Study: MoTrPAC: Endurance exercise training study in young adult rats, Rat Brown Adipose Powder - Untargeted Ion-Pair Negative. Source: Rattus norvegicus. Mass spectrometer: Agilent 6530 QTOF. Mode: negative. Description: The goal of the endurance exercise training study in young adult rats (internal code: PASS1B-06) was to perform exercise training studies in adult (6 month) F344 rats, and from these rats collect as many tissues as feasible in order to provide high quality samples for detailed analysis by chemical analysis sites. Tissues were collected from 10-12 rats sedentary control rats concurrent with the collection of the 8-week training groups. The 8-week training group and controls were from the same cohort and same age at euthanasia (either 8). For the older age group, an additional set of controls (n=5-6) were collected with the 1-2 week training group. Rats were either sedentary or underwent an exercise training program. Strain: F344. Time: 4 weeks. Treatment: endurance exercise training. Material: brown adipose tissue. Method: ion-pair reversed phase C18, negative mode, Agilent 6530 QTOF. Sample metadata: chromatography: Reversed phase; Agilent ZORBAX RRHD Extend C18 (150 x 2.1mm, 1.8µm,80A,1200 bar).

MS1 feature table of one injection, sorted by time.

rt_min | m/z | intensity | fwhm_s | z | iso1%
15.02 | 546.285 | 2.0e3 | 8 | - | -
15.04 | 1052.336 | 8.2e3 | 10 | 1 | 48
15.04 | 646.233 | 7.4e3 | 6 | 1 | 31
15.04 | 1090.622 | 6.6e3 | 5 | - | -
15.04 | 1080.590 | 6.0e3 | 5 | 1 | 58
15.04 | 1165.564 | 3.3e3 | 5 | 1 | 77
15.04 | 816.189 | 3.0e3 | 6 | - | -
15.04 | 353.217 | 2.0e3 | 17 | - | -
15.05 | 660.349 | 1.0e4 | 6 | 1 | 33
15.05 | 844.516 | 7.1e3 | 5 | 1 | 52
15.05 | 758.422 | 6.1e3 | 5 | 1 | 54
15.05 | 1097.678 | 4.9e3 | 4 | 1 | 45
15.05 | 731.210 | 4.8e3 | 6 | 1 | 34
15.05 | 504.310 | 4.8e3 | 5 | - | -
15.05 | 830.500 | 4.0e3 | 6 | 1 | 70
15.07 | 1006.207 | 8.5e3 | 6 | 1 | 35
15.07 | 858.532 | 8.0e3 | 5 | 1 | 49
15.07 | 1091.184 | 7.1e3 | 6 | 1 | 26
15.07 | 271.228 | 4.3e3 | 4 | - | -
15.07 | 1176.163 | 4.2e3 | 6 | 1 | 31
15.07 | 496.265 | 4.0e3 | 4 | - | -
15.07 | 943.509 | 3.7e3 | 5 | 1 | 47
15.07 | 349.205 | 3.4e3 | 5 | - | -
15.07 | 447.214 | 3.0e3 | 5 | - | -
15.07 | 519.367 | 2.1e3 | 4 | - | -
15.09 | 496.231 | 3.5e3 | 5 | - | -
15.09 | 1116.634 | 3.4e3 | 5 | - | -
15.09 | 671.351 | 3.0e3 | 5 | - | -
15.09 | 251.201 | 2.9e3 | 5 | - | -
15.09 | 570.313 | 2.0e3 | 4 | - | -
15.10 | 767.259 | 7.7e3 | 5 | 1 | 32
15.10 | 852.237 | 6.2e3 | 5 | 1 | 31
15.10 | 1050.319 | 5.9e3 | 7 | 1 | 56
15.10 | 975.496 | 3.4e3 | 4 | 1 | 58
15.10 | 937.215 | 3.3e3 | 5 | - | -
15.10 | 433.236 | 3.3e3 | 7 | - | -
15.10 | 679.305 | 3.1e3 | 7 | - | -
15.10 | 608.344 | 2.7e3 | 4 | - | -
15.10 | 471.264 | 2.3e3 | 33 | - | -
15.10 | 1022.190 | 2.2e3 | 5 | - | -
15.10 | 1072.302 | 2.0e3 | 5 | 1 | 52
15.10 | 1107.168 | 2.0e3 | 6 | - | -
15.12 | 307.195 | 7.7e3 | 5 | - | -
15.12 | 611.272 | 5.5e3 | 4 | 1 | 32
15.12 | 647.320 | 5.3e3 | 5 | - | -
15.12 | 696.249 | 2.5e3 | 6 | - | -
15.12 | 464.279 | 2.4e3 | 5 | - | -
15.14 | 628.363 | 5.3e3 | 5 | 1 | 46
15.14 | 1076.651 | 3.5e3 | 5 | - | -
15.14 | 569.322 | 3.5e3 | 9 | - | -
15.14 | 537.257 | 2.8e3 | 5 | - | -
15.14 | 716.313 | 2.3e3 | 5 | - | -
15.14 | 1161.628 | 2.0e3 | 5 | 1 | 61
15.15 | 982.209 | 7.7e3 | 7 | 1 | 47
15.15 | 1052.652 | 7.6e3 | 4 | 1 | 51
15.15 | 1067.186 | 5.9e3 | 6 | 1 | 34
15.15 | 573.424 | 5.7e3 | 5 | 1 | 41
15.15 | 639.327 | 5.0e3 | 4 | - | -
15.15 | 834.532 | 4.8e3 | 5 | 1 | 51
15.15 | 1137.630 | 4.5e3 | 4 | 1 | 59
15.15 | 1152.164 | 4.2e3 | 6 | - | -
15.15 | 680.366 | 3.0e3 | 5 | 1 | 52
15.15 | 919.511 | 2.8e3 | 6 | - | -
15.15 | 566.346 | 2.1e3 | 6 | - | -
15.17 | 367.231 | 3.6e3 | 13 | - | -
15.17 | 473.231 | 3.3e3 | 5 | - | -
15.17 | 607.262 | 3.0e3 | 5 | - | -
15.17 | 592.326 | 2.3e3 | 6 | - | -
15.17 | 457.402 | 2.2e3 | 5 | - | -
15.17 | 100.934 | 2.1e3 | 25 | - | -
15.19 | 381.232 | 8.9e3 | 5 | - | -
15.19 | 486.876 | 7.0e3 | 12 | - | -
15.19 | 509.155 | 6.0e3 | 12 | - | -
15.19 | 764.088 | 3.7e3 | 11 | - | -
15.19 | 996.742 | 3.5e3 | 11 | - | -
15.19 | 231.943 | 3.4e3 | 15 | - | -
15.19 | 574.335 | 2.8e3 | 4 | - | -
15.19 | 656.368 | 2.2e3 | 6 | - | -
15.19 | 1166.695 | 2.0e3 | 12 | - | -
15.20 | 571.854 | 8.4e3 | 12 | - | -
15.20 | 656.832 | 6.8e3 | 12 | - | -
15.20 | 741.809 | 6.1e3 | 12 | - | -
15.20 | 594.133 | 5.3e3 | 12 | 1 | 30
15.20 | 679.110 | 5.1e3 | 10 | 1 | 30
15.20 | 826.787 | 4.9e3 | 12 | - | -
15.20 | 911.765 | 4.4e3 | 11 | - | -
15.20 | 297.244 | 4.3e3 | 6 | - | -
15.20 | 594.268 | 4.3e3 | 6 | - | -
15.20 | 849.065 | 3.6e3 | 10 | - | -
15.20 | 1081.719 | 2.9e3 | 7 | - | -
15.20 | 934.042 | 2.5e3 | 10 | 1 | 39
15.20 | 390.312 | 2.5e3 | 50 | 1 | 42
15.20 | 593.306 | 2.0e3 | 8 | - | -
15.20 | 1019.021 | 2.0e3 | 10 | - | -
15.22 | 438.270 | 3.7e3 | 5 | - | -
15.22 | 801.530 | 2.6e3 | 4 | - | -
15.22 | 568.328 | 2.5e3 | 7 | - | -
15.22 | 889.231 | 2.0e3 | 4 | - | -
15.24 | 801.234 | 7.7e3 | 5 | 1 | 33
15.24 | 549.321 | 7.4e3 | 5 | 1 | 45
15.24 | 886.212 | 6.4e3 | 5 | 1 | 26
15.24 | 458.350 | 6.2e3 | 5 | 1 | 34
15.24 | 461.324 | 5.7e3 | 5 | 1 | 32
15.24 | 502.295 | 5.3e3 | 6 | 1 | 41
15.24 | 425.259 | 4.9e3 | 5 | - | -
15.24 | 161.093 | 4.3e3 | 5 | - | -
15.24 | 1056.169 | 4.3e3 | 5 | 1 | 23
15.24 | 719.277 | 4.1e3 | 4 | - | -
15.24 | 543.328 | 3.9e3 | 4 | - | -
15.24 | 692.316 | 3.3e3 | 5 | - | -
15.24 | 673.367 | 3.0e3 | 5 | 1 | 55
15.24 | 570.324 | 3.0e3 | 9 | - | -
15.24 | 461.364 | 2.7e3 | 6 | - | -
15.24 | 205.083 | 2.4e3 | 5 | - | -
15.24 | 1141.145 | 2.3e3 | 4 | - | -
15.24 | 804.252 | 2.1e3 | 5 | - | -
15.25 | 753.293 | 8.7e3 | 4 | 1 | 29
15.25 | 604.363 | 8.0e3 | 5 | 1 | 39
15.25 | 687.385 | 7.8e3 | 5 | 1 | 25
15.25 | 838.270 | 6.6e3 | 4 | - | -
15.25 | 648.250 | 5.6e3 | 4 | 1 | 31
15.25 | 733.228 | 4.6e3 | 5 | - | -
15.25 | 923.247 | 4.5e3 | 4 | - | -
15.25 | 713.355 | 3.8e3 | 4 | - | -
15.25 | 1008.226 | 3.7e3 | 4 | - | -
15.25 | 818.205 | 3.1e3 | 5 | - | -
15.25 | 398.328 | 2.7e3 | 5 | - | -
15.25 | 665.341 | 2.5e3 | 4 | - | -
15.25 | 903.183 | 2.4e3 | 4 | - | -
15.25 | 464.342 | 2.4e3 | 4 | - | -
15.27 | 924.372 | 8.6e3 | 5 | 1 | 51
15.27 | 585.305 | 7.4e3 | 8 | - | -
15.27 | 460.284 | 4.2e3 | 5 | - | -
15.27 | 792.191 | 3.7e3 | 3 | - | -
15.27 | 382.255 | 3.6e3 | 10 | - | -
15.27 | 688.386 | 3.1e3 | 7 | - | -
15.27 | 469.286 | 3.0e3 | 5 | - | -
15.27 | 684.409 | 2.8e3 | 6 | 1 | 26
15.27 | 482.335 | 2.5e3 | 4 | - | -
15.27 | 877.166 | 2.0e3 | 9 | - | -
15.27 | 1041.632 | 1.9e3 | 6 | 1 | 68
15.29 | 622.234 | 8.3e3 | 5 | - | -
15.29 | 1078.669 | 7.8e3 | 5 | 1 | 64
15.29 | 973.626 | 6.4e3 | 4 | 1 | 57
15.29 | 1019.652 | 5.6e3 | 5 | 1 | 57
15.29 | 1117.565 | 5.0e3 | 4 | 1 | 48
15.29 | 707.211 | 4.3e3 | 4 | - | -
15.29 | 1163.648 | 3.5e3 | 5 | - | -
15.30 | 534.282 | 7.2e3 | 6 | 1 | 24
15.30 | 820.516 | 4.8e3 | 8 | 1 | 39
15.30 | 528.474 | 3.7e3 | 17 | 1 | 51
15.30 | 362.196 | 3.4e3 | 5 | - | -
15.30 | 515.276 | 3.1e3 | 5 | - | -
15.30 | 359.220 | 2.7e3 | 5 | - | -
15.30 | 382.295 | 2.5e3 | 5 | - | -
15.30 | 905.563 | 2.4e3 | 6 | 1 | 69
15.30 | 385.271 | 2.3e3 | 5 | - | -
15.30 | 727.413 | 2.0e3 | 6 | - | -
15.30 | 566.502 | 2.0e3 | 6 | - | -
15.32 | 540.333 | 7.2e3 | 5 | 1 | 34
15.32 | 1134.657 | 7.1e3 | 5 | 1 | 64
15.32 | 1131.681 | 4.0e3 | 5 | 1 | 62
15.32 | 530.303 | 3.6e3 | 5 | 1 | 33
15.32 | 724.302 | 3.1e3 | 9 | - | -
15.32 | 792.485 | 2.2e3 | 7 | 1 | 53
15.34 | 309.205 | 8.5e3 | 5 | 1 | 28
15.34 | 806.501 | 4.8e3 | 8 | 1 | 79
15.34 | 721.327 | 4.3e3 | 7 | 1 | 38
15.34 | 455.409 | 2.6e3 | 4 | - | -
15.35 | 1045.668 | 7.5e3 | 5 | 1 | 69
15.35 | 950.386 | 6.9e3 | 5 | 1 | 49
15.35 | 472.234 | 6.9e3 | 7 | 1 | 31
15.35 | 484.364 | 4.7e3 | 6 | 1 | 37
15.35 | 381.247 | 3.5e3 | 12 | - | -
15.35 | 502.375 | 3.3e3 | 6 | - | -
15.35 | 569.346 | 2.7e3 | 9 | - | -
15.35 | 904.570 | 2.3e3 | 4 | - | -
15.35 | 982.672 | 1.9e3 | 4 | 1 | 65
15.37 | 982.209 | 1.0e4 | 6 | - | -
15.37 | 1004.337 | 9.1e3 | 8 | 1 | 46
15.37 | 572.317 | 8.0e3 | 6 | 1 | 33
15.37 | 351.221 | 4.7e3 | 5 | - | -
15.37 | 608.356 | 4.7e3 | 5 | - | -
15.37 | 413.292 | 4.2e3 | 5 | - | -
15.37 | 568.345 | 3.3e3 | 7 | - | -
15.37 | 505.349 | 2.8e3 | 5 | - | -
15.37 | 487.340 | 2.7e3 | 5 | - | -
15.37 | 1067.650 | 2.6e3 | 5 | 1 | 59
15.39 | 1067.185 | 5.2e3 | 6 | 1 | 49
15.39 | 1152.162 | 4.2e3 | 5 | 1 | 27
15.39 | 684.297 | 3.3e3 | 5 | - | -
15.39 | 704.301 | 2.5e3 | 4 | - | -
15.39 | 1026.318 | 2.4e3 | 10 | 1 | 61
15.39 | 405.223 | 2.2e3 | 4 | - | -
15.40 | 321.210 | 8.7e3 | 5 | - | -
15.40 | 1143.579 | 5.7e3 | 5 | 1 | 58
15.40 | 541.290 | 5.1e3 | 6 | 1 | 39
15.40 | 645.275 | 3.2e3 | 5 | - | -
15.40 | 966.637 | 2.7e3 | 4 | - | -
15.42 | 903.182 | 6.1e3 | 8 | 1 | 33
